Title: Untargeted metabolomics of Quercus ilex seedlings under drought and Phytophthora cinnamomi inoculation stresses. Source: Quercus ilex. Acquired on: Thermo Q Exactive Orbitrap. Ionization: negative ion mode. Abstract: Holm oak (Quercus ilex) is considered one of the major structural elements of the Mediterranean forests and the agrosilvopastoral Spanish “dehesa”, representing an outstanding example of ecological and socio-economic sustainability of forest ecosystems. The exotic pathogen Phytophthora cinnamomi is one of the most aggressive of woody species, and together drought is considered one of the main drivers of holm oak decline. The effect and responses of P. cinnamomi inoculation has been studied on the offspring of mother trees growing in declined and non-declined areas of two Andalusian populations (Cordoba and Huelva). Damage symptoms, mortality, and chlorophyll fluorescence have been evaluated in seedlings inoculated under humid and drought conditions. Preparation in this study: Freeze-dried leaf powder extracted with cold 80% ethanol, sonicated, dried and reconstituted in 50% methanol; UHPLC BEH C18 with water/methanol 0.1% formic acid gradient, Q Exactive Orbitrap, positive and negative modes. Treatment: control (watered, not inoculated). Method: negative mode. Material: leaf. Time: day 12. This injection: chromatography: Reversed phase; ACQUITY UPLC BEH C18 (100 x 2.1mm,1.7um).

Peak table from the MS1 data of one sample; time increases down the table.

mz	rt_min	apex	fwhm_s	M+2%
565.0962	5.49	1.2e6	3	-
200.1291	5.49	1.0e6	3	-
423.1782	5.49	9.1e5	7	-
435.2240	5.50	7.2e6	3	3
398.0879	5.50	1.2e6	3	-
535.1819	5.50	8.7e5	3	-
100.9335	5.51	5.9e6	3	-
523.1817	5.51	2.7e6	3	-
164.9569	5.51	5.5e6	70	-
195.0662	5.51	4.1e6	3	-
445.1692	5.51	4.1e6	3	-
463.1826	5.51	3.7e6	3	-
112.9817	5.51	2.5e6	7	-
523.2030	5.51	2.1e6	9	-
451.1245	5.51	1.6e6	3	-
485.1871	5.51	1.1e6	2	-
511.2396	5.52	6.5e6	3	6
235.9260	5.52	2.0e6	102	-
449.2028	5.52	1.5e6	3	-
216.9283	5.52	8.4e5	13	-
359.1247	5.52	3.6e6	2	-
273.0769	5.52	2.3e6	3	-
137.0243	5.52	2.2e6	3	-
387.0696	5.52	1.8e6	3	-
317.1238	5.52	1.1e6	3	-
319.0821	5.52	8.6e5	3	-
477.0674	5.53	5.5e6	3	4
495.1874	5.53	2.6e6	3	-
487.1456	5.53	2.3e6	3	-
481.1350	5.53	1.8e6	3	-
241.1081	5.53	1.7e6	3	-
265.0751	5.53	1.5e6	3	-
579.2271	5.53	1.4e6	3	-
449.0725	5.54	2.4e6	2	-
441.0827	5.54	9.7e5	2	-
509.1659	5.54	2.2e6	3	-
447.1853	5.54	1.6e6	3	53
623.1592	5.54	9.0e5	2	-
521.1662	5.54	8.8e5	2	-
91.0036	5.55	5.7e6	12	-
247.0644	5.55	2.7e6	3	-
359.1347	5.55	2.1e6	3	-
249.0225	5.55	1.4e6	3	-
723.1714	5.55	1.2e6	3	14
450.1404	5.55	1.1e6	3	-
491.1671	5.55	2.1e6	3	8
100.9335	5.56	7.1e6	3	-
581.2236	5.56	3.6e6	3	8
501.0288	5.56	3.0e6	4	-
110.9757	5.56	2.6e6	4	-
449.0361	5.56	2.1e6	3	-
627.2290	5.56	1.9e6	3	-
660.2086	5.56	1.9e6	3	15
261.1342	5.56	1.3e6	3	-
463.0517	5.56	1.3e6	3	-
532.9661	5.56	1.2e6	3	-
495.0781	5.56	1.1e6	3	-
431.0253	5.57	3.3e6	3	16
403.1971	5.57	2.7e6	3	-
481.0623	5.57	1.2e6	3	-
589.1905	5.57	1.0e6	3	-
541.2075	5.57	8.6e5	4	-
144.9233	5.58	2.0e6	68	-
843.2870	5.58	1.5e6	3	13
132.9233	5.58	8.7e5	4	-
497.3345	5.58	7.1e6	3	6
427.1607	5.58	2.5e6	3	-
173.0818	5.58	1.6e6	3	-
487.1956	5.58	1.6e6	3	-
437.2408	5.58	1.4e6	2	-
451.1032	5.58	8.8e5	3	-
100.9335	5.59	7.7e6	4	-
431.1921	5.59	2.4e6	3	-
443.1323	5.59	2.4e6	3	-
504.2146	5.59	1.0e6	6	-
595.2027	5.59	8.0e5	3	-
491.1919	5.59	3.1e6	3	27
110.9757	5.59	2.9e6	3	-
617.1331	5.59	2.5e6	3	-
381.1319	5.59	1.8e6	3	31
487.3057	5.59	1.5e6	3	29
589.1688	5.59	1.1e6	3	-
565.3215	5.59	8.3e5	3	-
605.1846	5.60	1.2e6	3	-
539.1191	5.60	1.0e6	3	-
639.1118	5.60	8.2e5	3	-
577.1902	5.60	2.6e6	3	-
577.1117	5.60	1.0e6	3	35
425.1945	5.60	7.9e5	4	-
503.2112	5.61	3.5e6	10	-
655.1279	5.61	2.4e6	3	7
505.1929	5.61	1.6e6	3	-
363.1659	5.61	1.4e6	3	-
367.1525	5.61	1.4e6	3	27
609.1234	5.61	8.0e5	3	-
477.1977	5.62	3.0e6	3	-
559.2181	5.62	2.0e6	6	11
435.1883	5.62	9.0e5	3	-
359.1346	5.62	6.5e6	3	-
427.1224	5.62	8.0e5	3	-
501.1955	5.63	1.3e6	4	-
485.1881	5.64	5.4e6	3	-
405.1185	5.64	2.2e6	3	-
429.1530	5.64	9.9e5	5	-
112.9818	5.64	2.7e6	10	-
605.2063	5.64	2.0e6	3	-
553.1744	5.64	1.6e6	3	-
435.1294	5.64	1.3e6	3	-
465.1979	5.64	1.2e6	3	-
551.2130	5.64	1.1e6	3	-
365.1814	5.65	7.9e5	3	-
507.1691	5.65	4.3e6	3	-
471.1871	5.65	2.6e6	3	-
539.1744	5.65	2.3e6	3	15
403.1608	5.65	1.3e6	3	-
525.1982	5.65	7.9e5	3	51
269.1394	5.66	1.9e6	3	-
491.1536	5.66	1.4e6	3	-
377.1614	5.66	1.3e6	2	-
593.2061	5.66	4.3e6	3	6
441.1984	5.66	1.9e6	3	-
319.1395	5.66	1.7e6	3	-
471.1661	5.66	1.1e6	3	-
515.1900	5.66	9.6e5	3	-
521.1661	5.67	6.3e6	3	-
635.1589	5.67	1.2e6	2	-
455.0985	5.67	8.7e5	3	-
599.1975	5.67	7.9e5	3	-
523.1822	5.67	3.1e6	3	-
437.2403	5.67	1.3e6	3	-
423.1661	5.68	2.3e6	3	-
637.1747	5.68	1.4e6	3	-
461.2392	5.68	9.1e5	3	-
535.2185	5.68	8.3e5	3	-
539.2344	5.68	6.2e6	4	6
621.1589	5.68	1.2e6	3	-
489.1611	5.69	2.9e6	3	-
879.2142	5.69	1.0e6	4	21
100.9335	5.69	7.4e6	3	-
451.1033	5.69	4.5e6	3	5
443.1547	5.69	1.1e6	3	-
445.0410	5.69	1.0e6	3	-
495.0782	5.69	8.4e5	3	-
551.1768	5.70	6.3e6	3	-
895.1210	5.70	4.4e6	3	14
565.0960	5.70	9.2e5	3	-
509.0928	5.70	7.9e5	3	-
375.1658	5.70	4.5e6	3	-
515.0439	5.70	2.6e6	4	-
551.2342	5.70	2.0e6	5	-
399.1294	5.70	1.8e6	3	-
521.2021	5.70	1.3e6	3	-
567.2081	5.71	4.6e6	3	-
383.1349	5.71	2.0e6	3	-
475.1820	5.71	7.9e5	3	-
100.9335	5.71	7.8e6	5	-
479.2134	5.71	2.5e6	3	-
563.1954	5.71	2.2e6	3	-
477.0673	5.71	1.7e6	3	-
467.1171	5.71	1.2e6	3	-
547.1795	5.71	9.4e5	3	-
597.2187	5.72	3.5e6	3	8
501.1613	5.72	1.8e6	3	-
355.1033	5.72	1.4e6	3	-
575.1970	5.72	3.0e6	3	-
555.2233	5.72	2.6e6	4	-
227.1288	5.72	1.4e6	3	-
447.0899	5.72	1.2e6	4	-
509.1638	5.72	1.2e6	3	-
551.2132	5.73	3.2e6	3	-
359.1346	5.73	2.4e6	3	-
333.1375	5.73	1.7e6	3	-
613.2710	5.73	1.6e6	3	-
505.2081	5.73	1.3e6	2	-
519.1868	5.73	9.7e5	3	-
539.1537	5.73	8.8e5	3	-
403.1609	5.73	8.7e5	3	-
365.1814	5.74	7.4e6	3	-
431.0593	5.74	4.3e6	3	-
317.0664	5.74	3.3e6	3	-
415.1972	5.74	1.6e6	3	-
521.1661	5.74	7.3e6	3	5
361.0927	5.74	2.3e6	3	-
635.1590	5.74	1.2e6	2	-
91.0036	5.75	6.2e6	15	-
393.1766	5.75	2.2e6	4	-
433.1138	5.75	1.0e6	4	-
619.2399	5.75	8.7e5	6	-
470.1779	5.75	1.2e6	3	-
393.1562	5.75	9.0e5	3	-
495.0936	5.75	8.0e5	3	-
573.2339	5.76	2.2e6	5	8
593.2083	5.76	1.1e6	3	-
499.2036	5.76	5.4e6	3	-
112.9819	5.76	2.6e6	10	-
134.8946	5.76	9.6e5	9	-
895.1211	5.77	3.4e6	3	-
401.0487	5.77	2.8e6	3	-
553.2134	5.77	1.5e6	4	-
345.1188	5.77	1.3e6	3	-
437.2396	5.77	1.0e6	3	-
567.1902	5.77	8.2e5	3	-
599.1039	5.77	3.5e6	3	9
441.1977	5.77	2.2e6	3	-
427.1607	5.77	8.6e5	4	-
481.2295	5.77	7.8e5	3	-
110.9757	5.78	2.7e6	8	-
557.2235	5.78	8.6e5	3	-
379.1972	5.78	3.0e6	3	-
565.1922	5.78	2.2e6	3	-
433.1714	5.78	2.2e6	3	-
569.1870	5.78	1.1e6	5	-
345.0977	5.79	3.0e6	3	-
911.1522	5.79	1.7e6	2	15
447.1867	5.79	1.1e6	3	-
681.2370	5.79	9.9e5	3	-
477.1976	5.79	5.9e6	4	-
651.2483	5.79	1.7e6	3	-
437.1664	5.79	9.7e5	3	-
629.1144	5.79	8.4e5	3	-
577.0809	5.80	4.2e6	3	-
271.1551	5.80	3.3e6	3	-
561.0650	5.80	2.4e6	3	-
749.0629	5.80	1.1e6	3	-
517.1901	5.80	8.3e5	3	-
531.0751	5.80	3.6e6	3	-
503.2112	5.80	1.6e6	3	-
249.0801	5.80	9.9e5	5	-
499.0653	5.80	9.1e5	3	26
765.0942	5.81	3.5e6	3	12
461.0725	5.81	2.9e6	3	-
316.9936	5.81	3.2e6	3	-
331.0093	5.81	3.0e6	3	-
363.0357	5.81	1.2e6	3	-
344.9884	5.81	1.2e6	3	-
349.0199	5.81	1.1e6	3	-
307.1396	5.81	1.1e6	3	-
645.2552	5.81	8.6e5	2	-
445.1697	5.81	8.0e5	3	-
481.1138	5.82	3.2e6	3	6
603.0050	5.82	1.6e6	3	-
575.1974	5.82	8.6e5	4	-
537.1977	5.83	7.2e6	3	6
459.1503	5.83	4.0e6	3	-
521.2235	5.83	1.8e6	4	-
623.2191	5.83	1.6e6	3	-
611.1976	5.83	8.4e5	4	-
368.9860	5.83	1.2e6	4	-
443.1921	5.83	8.3e5	3	-
491.1920	5.84	9.9e5	3	-
549.1013	5.84	3.7e6	3	7
501.1614	5.84	1.3e6	4	-
605.1849	5.84	8.8e5	3	-
547.1068	5.85	2.3e6	3	-
479.1195	5.85	1.6e6	3	-
412.1037	5.85	8.1e5	3	-
397.1139	5.85	8.1e5	3	-
503.0960	5.85	7.9e5	3	-
433.1138	5.85	4.3e6	3	-
436.1330	5.85	1.3e6	3	-
549.2548	5.85	9.9e5	3	66
491.1561	5.85	9.1e5	3	-
317.0664	5.85	7.8e5	3	-
465.1977	5.86	3.0e6	3	-
361.1503	5.86	3.9e6	3	-
407.2285	5.86	1.3e6	3	-
567.2291	5.86	1.1e6	4	-
523.2392	5.87	6.9e6	4	5
595.2605	5.87	5.8e6	3	8
435.1295	5.87	5.7e6	3	-
493.0989	5.87	5.1e6	3	5
621.2376	5.87	2.5e6	3	-
589.2300	5.87	2.4e6	3	27
599.1040	5.87	1.8e6	3	-
315.0873	5.87	1.3e6	8	-
651.2271	5.87	1.1e6	3	-
347.1134	5.87	7.9e5	8	-
271.1551	5.88	4.8e6	3	-
130.9440	5.88	4.1e6	25	-
601.2290	5.88	1.3e6	4	-
567.2081	5.88	9.8e5	3	-
110.9757	5.88	3.4e6	13	-
625.2135	5.89	5.6e6	3	6
431.1921	5.89	3.7e6	3	-
397.1502	5.89	3.6e6	3	-
499.1797	5.89	1.9e6	3	-
693.2009	5.89	1.4e6	3	-
489.1614	5.89	1.2e6	4	-
511.1430	5.89	1.2e6	3	-
677.1849	5.89	9.4e5	3	-
631.2403	5.89	1.3e6	3	-
331.1396	5.89	1.3e6	3	22
447.1872	5.90	3.0e6	3	-
112.9817	5.90	2.7e6	11	-
523.1641	5.90	2.9e6	3	-
593.2084	5.90	2.9e6	3	61
515.1742	5.90	1.4e6	3	-
413.1430	5.91	2.1e6	3	-
443.1325	5.91	1.4e6	3	-
549.1976	5.91	9.5e5	3	-
661.1957	5.91	8.7e5	3	28
461.2393	5.91	3.2e6	3	-
527.2344	5.91	2.4e6	3	53
461.1067	5.91	2.1e6	8	-
467.1668	5.91	2.0e6	3	-
499.1975	5.91	1.7e6	4	-
511.1241	5.91	8.1e5	4	-
241.1557	5.92	5.9e6	3	-
463.2185	5.92	2.2e6	3	-
569.2234	5.92	1.9e6	3	-
359.1246	5.92	8.2e5	3	-
359.1348	5.92	8.1e5	3	-
355.1485	5.93	6.6e6	3	3
561.1953	5.93	2.6e6	3	-
131.0712	5.93	2.2e6	3	-
481.2073	5.93	1.0e6	3	-
551.2341	5.93	1.0e6	4	-
527.2134	5.93	8.4e5	3	-
583.2605	5.93	8.4e5	3	-
613.2136	5.93	7.9e5	3	-
173.0818	5.94	1.9e6	3	-
695.5069	5.94	9.3e5	3	-
447.1295	5.94	9.0e5	3	-
611.2554	5.94	5.4e6	3	8
461.1642	5.94	5.2e6	3	-
539.2343	5.94	3.3e6	7	-
574.2250	5.94	1.5e6	3	-
607.2229	5.94	1.3e6	3	-
461.2030	5.94	1.2e6	4	-
597.2195	5.94	8.0e5	3	-
112.9819	5.95	2.8e6	7	-
629.1143	5.95	2.2e6	3	10
635.2532	5.95	1.7e6	4	-
665.2422	5.95	9.3e5	3	-
674.2561	5.95	8.0e5	4	-
473.1662	5.96	3.4e6	4	-
547.0703	5.96	1.1e6	3	-
353.1240	5.96	8.1e5	3	-
713.0967	5.97	5.6e6	3	9
391.1608	5.97	3.0e6	3	-
547.1795	5.97	2.0e6	3	-
635.0808	5.97	1.4e6	3	32
477.1976	5.97	1.4e6	4	-
621.0857	5.97	1.4e6	3	-
697.0806	5.97	1.3e6	3	-
593.2084	5.97	5.0e6	3	-
517.1899	5.97	3.4e6	4	-
361.1502	5.97	2.2e6	3	-
661.1944	5.97	9.8e5	3	-
372.2501	5.98	2.5e6	3	-
567.2083	5.98	2.0e6	3	-
403.1145	5.98	1.5e6	3	-
553.2285	5.98	1.2e6	3	-
563.1953	5.98	1.1e6	4	-
417.2129	5.98	1.1e6	3	-
503.2112	5.98	4.5e6	5	-
437.2397	5.98	3.2e6	3	-
112.9822	5.98	2.8e6	2	-
505.2278	5.98	1.2e6	3	-
597.0886	5.98	1.0e6	3	-
440.2375	5.98	1.0e6	3	-
91.0036	5.99	5.8e6	6	-
603.2445	5.99	2.4e6	3	-
589.2294	5.99	1.6e6	3	-
283.1550	5.99	9.1e5	3	-
597.2762	5.99	7.8e6	3	8
625.2134	5.99	2.2e6	3	-
467.1769	6.00	3.3e6	3	9
619.2593	6.00	8.4e5	3	-
226.9784	6.00	3.8e6	114	-
112.9816	6.00	2.9e6	5	-
551.2707	6.00	2.7e6	3	7
579.2653	6.00	2.2e6	3	-
499.1977	6.00	1.3e6	3	-
471.1660	6.00	1.1e6	3	-
503.1777	6.00	1.0e6	3	91
604.2477	6.00	8.3e5	4	-
581.2819	6.00	7.9e5	3	-
521.1848	6.01	3.8e6	3	4
463.2185	6.01	2.5e6	3	-
561.1954	6.01	2.1e6	3	-
112.9818	6.01	2.8e6	8	-
533.1273	6.01	2.2e6	3	-
651.1539	6.01	1.1e6	3	-
477.1399	6.01	9.9e5	3	-
583.1665	6.02	4.4e6	3	-
130.9440	6.02	4.0e6	10	-
419.1346	6.02	1.8e6	3	-
537.1610	6.02	1.2e6	3	-
255.1237	6.02	1.2e6	3	-
473.1301	6.03	1.0e6	3	-
511.2398	6.03	3.0e6	9	-
445.1690	6.03	2.8e6	4	-
497.2239	6.03	1.1e6	3	-
423.2964	6.04	1.8e6	3	-
131.0712	6.04	1.6e6	3	-
173.0818	6.04	1.5e6	3	-
579.2281	6.04	1.2e6	8	-
417.1403	6.04	1.2e6	3	-
493.2291	6.04	3.8e6	3	5
